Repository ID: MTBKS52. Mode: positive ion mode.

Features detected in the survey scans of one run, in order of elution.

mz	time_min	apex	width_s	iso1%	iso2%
1004.570	0.79	6.8e1	3	-	-
120.070	0.85	9.1e1	3	-	-
197.017	0.89	7.7e1	3	-	-
159.058	0.90	7.9e1	4	-	-
161.097	0.92	7.4e1	6	-	-
134.053	0.93	6.0e1	3	-	-
1190.435	0.94	4.4e1	2	-	-
204.093	0.95	4.9e1	3	-	-
784.214	0.96	4.4e1	4	-	-
106.054	0.96	1.9e1	5	-	-
713.226	0.96	6.2e1	3	-	-
354.100	0.96	2.9e1	5	-	-
805.188	0.98	5.4e1	3	-	-
1185.259	0.98	3.1e1	3	-	-
838.101	0.99	2.5e1	4	-	-
104.111	1.00	3.4e1	6	-	-
518.989	1.00	2.5e1	3	-	-
277.970	1.06	6.3e1	4	-	-
532.029	1.06	1.2e1	2	-	-
141.965	1.07	3.1e1	7	-	-
174.894	1.07	1.0e1	3	-	-
363.997	1.10	4.4e1	3	-	-
130.052	1.10	3.7e1	5	-	-
143.041	1.11	1.2e1	4	-	-
361.993	1.12	3.2e1	4	-	-
178.031	1.12	6.1e0	3	-	-
287.045	1.13	1.3e1	4	-	-
101.034	1.14	3.6e1	6	-	-
116.070	1.14	1.3e1	4	-	-
490.198	1.15	3.3e1	6	-	-
139.029	1.17	2.1e1	5	-	-
570.079	1.17	9.1e0	5	-	-
106.049	1.17	8.1e0	4	-	-
365.103	1.18	8.5e1	3	-	-
113.959	1.18	1.4e1	4	-	-
543.118	1.21	1.3e1	4	-	-
102.067	1.21	8.0e0	4	-	-
127.060	1.23	8.1e0	4	-	-
158.967	1.24	6.2e1	3	-	-
317.969	1.24	6.1e0	5	-	-
